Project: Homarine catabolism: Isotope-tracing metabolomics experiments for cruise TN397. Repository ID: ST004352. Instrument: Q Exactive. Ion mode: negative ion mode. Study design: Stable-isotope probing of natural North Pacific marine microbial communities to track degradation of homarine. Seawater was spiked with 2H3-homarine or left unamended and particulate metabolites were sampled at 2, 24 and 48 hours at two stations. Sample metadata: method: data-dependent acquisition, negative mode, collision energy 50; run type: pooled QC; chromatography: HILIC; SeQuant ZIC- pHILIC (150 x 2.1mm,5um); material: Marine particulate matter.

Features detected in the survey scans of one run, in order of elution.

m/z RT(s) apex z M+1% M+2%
61.9871 806 1.8e6 - - -
61.9871 808 1.7e6 - - -
133.0132 809 1.4e6 - - -
91.0290 812 5.7e5 - - -
61.9871 816 2.1e6 - - -
213.0782 816 1.4e6 - - -
214.0705 816 6.2e5 - - -
212.0747 818 1.3e7 - - -
61.9871 834 2.1e6 - - -
61.9871 843 2.1e6 - - -
61.9871 848 1.9e6 - - -
61.9871 856 2.0e6 - - -
61.9871 857 2.0e6 - - -
61.9871 861 1.9e6 - - -
61.9871 862 2.1e6 - - -
61.9871 864 2.0e6 - - -
74.9926 864 1.8e6 - - -
90.9702 864 1.2e6 - - -
61.9871 868 2.8e6 - - -
61.0171 868 7.3e5 - - -
61.0167 870 2.5e6 - - -
61.9871 871 3.2e6 - - -
96.9098 871 1.1e6 - - -
132.0557 871 6.4e5 - - -
61.9952 873 7.5e6 - - -
97.0084 873 5.5e6 - - -
61.0166 873 2.5e6 - - -
97.0100 874 4.8e6 - - -
61.0173 874 1.9e6 - - -
194.7836 874 6.0e5 - - -
98.9657 874 1.2e6 - - -
96.7131 874 1.7e6 - - -
292.8951 874 2.1e6 - - -
61.9960 874 7.9e5 - - -
412.8319 874 6.1e5 - - -
79.9561 875 3.7e6 - - -
316.8610 875 8.8e5 - - -
61.0005 875 8.0e5 - - -
330.8422 875 8.0e5 - - -
196.9228 875 8.7e6 - - -
195.9265 875 1.7e6 - - -
176.9163 875 1.2e6 - - -
96.9589 875 9.1e8 1 0 5
97.9583 875 7.4e6 - - -
106.0399 875 5.6e6 - - -
96.7129 875 1.9e6 - - -
176.9969 875 1.2e6 - - -
194.9270 875 9.5e7 - - -
314.8646 875 3.6e6 - - -
97.2057 875 2.0e6 - - -
216.9091 875 7.9e5 - - -
97.9630 876 1.6e6 - - -
196.9307 876 1.7e6 - - -
96.7131 877 1.4e6 - - -
96.9411 877 2.0e6 - - -
96.9088 878 5.3e6 - - -
96.9767 878 1.8e6 - - -
96.8703 879 8.9e5 - - -
96.9086 881 8.9e6 - - -
97.0083 881 5.6e6 - - -
61.0165 881 2.8e6 - - -
194.7838 881 6.6e5 - - -
96.9094 881 6.2e6 - - -
97.0097 881 5.4e6 - - -
61.0172 881 2.6e6 - - -
61.9871 882 3.5e6 - - -
97.2058 882 1.3e6 - - -
96.7130 882 1.3e6 - - -
96.9773 882 1.2e6 - - -
96.9412 883 1.4e6 - - -
62.9961 883 5.5e6 - - -
96.7130 884 1.0e6 - - -
61.9871 885 3.1e6 - - -
145.0510 885 7.2e5 - - -
66.0085 885 6.1e5 - - -
76.9868 886 8.8e5 - - -
96.9099 886 1.0e6 - - -
68.0129 886 8.9e5 - - -
97.0087 887 3.1e6 - - -
61.0167 887 2.0e6 - - -
92.0243 887 9.3e5 - - -
156.0116 887 4.8e6 - - -
96.9083 887 3.4e6 - - -
83.0239 887 2.3e6 - - -
216.8966 887 1.2e6 - - -
82.0399 887 5.9e5 - - -
106.0399 887 7.9e6 1 7 -
107.0352 887 2.4e6 - - -
109.0396 887 1.8e6 - - -
91.0290 887 1.5e6 - - -
132.0557 887 9.9e5 - - -
131.0353 887 5.9e5 - - -
61.9871 888 3.4e6 - - -
96.9685 889 2.5e6 - - -
97.0099 889 2.0e6 - - -
61.0007 889 6.8e5 - - -
96.7132 889 9.3e5 - - -
96.9088 891 3.8e6 - - -
61.9871 892 3.5e6 - - -
96.9094 892 1.7e6 - - -
65.0133 893 1.4e6 - - -
61.9871 893 3.5e6 - - -
61.0172 893 2.4e6 1 3 -
136.9391 893 2.0e6 - - -
61.0168 894 2.5e6 1 3 -
97.0088 894 2.2e6 - - -
96.9095 895 1.5e6 - - -
97.9583 896 1.2e6 - - -
96.9084 899 5.6e5 - - -
61.9871 899 3.1e6 - - -
61.0166 899 7.4e5 - - -
90.9702 900 8.7e5 - - -
61.0172 900 6.0e5 - - -
90.9702 901 1.1e6 - - -
90.9702 905 1.1e6 - - -
61.9871 908 2.4e6 - - -
61.9871 917 2.1e6 - - -
88.9869 917 8.2e5 - - -
61.9871 918 2.2e6 - - -
90.9702 918 1.2e6 - - -
61.0166 921 5.6e5 - - -
61.9871 922 2.2e6 - - -
61.9871 923 2.3e6 - - -
88.9869 923 5.8e5 - - -
61.9871 925 2.2e6 - - -
61.9871 925 2.3e6 - - -
61.9871 930 2.2e6 - - -
92.0243 931 7.8e5 - - -
61.9871 934 2.3e6 - - -
61.9871 935 2.0e6 - - -
109.0396 938 1.6e6 - - -
91.0290 938 1.4e6 - - -
61.9871 939 2.1e6 - - -
61.9871 942 2.1e6 - - -
98.9657 944 6.4e5 - - -
61.9871 946 2.0e6 - - -
98.9657 946 6.3e5 - - -
61.0169 947 5.5e5 - - -
61.9871 951 2.2e6 - - -
61.9871 956 2.1e6 - - -
61.9871 960 1.9e6 - - -
61.9871 961 2.0e6 - - -
98.9657 965 6.2e5 - - -
61.0167 965 6.7e5 1 3 3
61.9871 966 2.1e6 - - -
61.9871 967 1.9e6 - - -
61.9871 983 1.4e6 - - -
61.9871 987 1.5e6 - - -
61.0168 987 6.0e5 - - -
61.9871 992 1.4e6 - - -
61.9871 997 1.5e6 - - -
61.0165 998 8.2e5 1 3 -
61.9871 998 1.5e6 - - -
61.0171 999 6.0e5 1 4 -
61.9871 1005 1.5e6 - - -
61.9871 1011 1.5e6 - - -
61.9871 1014 1.4e6 - - -
61.0167 1015 5.9e5 1 4 3
96.9589 1015 7.1e5 - - -
61.9871 1018 1.7e6 - - -
116.9274 1019 5.9e5 - - -
61.9871 1027 1.7e6 - - -
109.0396 1028 7.0e5 - - -
107.0352 1028 5.5e5 - - -
61.9871 1029 1.6e6 - - -
61.0167 1031 6.5e5 1 3 3
61.9871 1037 1.9e6 - - -
106.0399 1038 2.3e6 - - -
107.0352 1038 6.0e5 1 4 -
61.9871 1039 1.6e6 - - -
61.9871 1043 2.0e6 - - -
96.9589 1043 1.2e6 - - -
116.9274 1043 6.2e5 - - -
61.0168 1043 5.6e5 1 4 -
96.9589 1047 2.0e6 - - -
61.9871 1056 1.8e6 - - -
61.0166 1057 5.9e5 - - -
61.0166 1060 6.7e5 1 4 4
61.9871 1061 1.6e6 - - -
61.0168 1066 7.2e5 1 4 3
61.9871 1068 1.9e6 - - -
61.9871 1076 1.8e6 - - -
61.9871 1083 1.7e6 - - -
61.0171 1084 5.6e5 - - -
61.9871 1085 1.9e6 - - -
61.9871 1090 1.8e6 - - -
61.9871 1092 1.6e6 - - -
61.9871 1094 1.8e6 - - -
61.9871 1097 1.9e6 - - -
61.0167 1098 6.6e5 - - -
61.0167 1099 7.3e5 1 4 3
109.0396 1104 5.7e5 - - -
61.9871 1106 2.1e6 - - -
61.9871 1109 1.7e6 - - -
61.0166 1110 7.2e5 1 4 3
61.0169 1112 6.8e5 - - -
61.9871 1115 1.6e6 - - -
61.9871 1117 1.7e6 - - -
106.0399 1123 2.2e6 1 6 -
61.9871 1123 2.0e6 - - -
